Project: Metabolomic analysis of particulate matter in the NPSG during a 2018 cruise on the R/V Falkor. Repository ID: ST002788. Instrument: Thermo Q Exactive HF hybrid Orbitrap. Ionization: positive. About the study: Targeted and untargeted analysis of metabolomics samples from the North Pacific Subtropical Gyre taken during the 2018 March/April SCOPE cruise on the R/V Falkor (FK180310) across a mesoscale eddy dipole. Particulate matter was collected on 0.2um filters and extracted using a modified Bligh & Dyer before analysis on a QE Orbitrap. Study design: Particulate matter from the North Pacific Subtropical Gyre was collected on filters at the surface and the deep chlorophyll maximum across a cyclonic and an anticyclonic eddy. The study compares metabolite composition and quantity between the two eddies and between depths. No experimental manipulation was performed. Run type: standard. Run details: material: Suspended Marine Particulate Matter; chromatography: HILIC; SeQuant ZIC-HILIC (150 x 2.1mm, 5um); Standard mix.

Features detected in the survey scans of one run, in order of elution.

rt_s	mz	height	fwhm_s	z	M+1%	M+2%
778	163.133	3.9e4	17	-	-	-
778	228.123	3.8e4	18	-	-	-
778	115.123	3.6e4	11	-	-	-
778	101.108	3.3e4	7	-	-	-
778	84.045	3.1e4	8	-	-	-
779	274.274	5.6e4	315	-	-	-
779	542.940	4.0e4	45	-	-	-
779	74.072	3.8e4	38	-	-	-
779	153.074	2.9e4	17	-	-	-
780	165.064	8.2e4	17	-	-	-
781	152.107	4.1e4	167	-	-	-
781	136.076	3.3e4	15	-	-	-
781	436.254	3.1e4	10	-	-	-
782	177.091	3.7e4	61	-	-	-
782	416.978	3.1e4	16	-	-	-
783	143.011	6.4e4	330	-	-	-
783	352.196	3.8e4	9	-	-	-
783	117.102	3.6e4	20	-	-	-
783	112.084	3.4e4	23	-	-	-
783	294.154	2.6e4	7	-	-	-
784	122.547	5.3e4	39	-	-	-
784	649.883	3.5e4	9	-	-	-
784	496.917	3.5e4	8	-	-	-
784	171.138	3.3e4	8	-	-	-
784	228.019	3.1e4	16	-	-	-
785	247.167	5.3e4	309	-	-	-
785	241.107	4.4e4	26	-	-	-
785	222.149	3.7e4	7	-	-	-
785	245.139	3.4e4	17	-	-	-
786	95.049	8.3e4	16	-	-	-
786	329.964	4.3e4	55	-	-	-
786	139.087	4.3e4	26	-	-	-
786	105.066	4.2e4	29	-	-	-
786	179.143	4.0e4	38	-	-	-
786	273.133	3.8e4	18	-	-	-
786	168.029	3.6e4	5	-	-	-
786	280.176	3.3e4	8	-	-	-
786	353.982	3.2e4	9	-	-	-
786	147.117	3.2e4	17	-	-	-
786	231.123	3.1e4	19	-	-	-
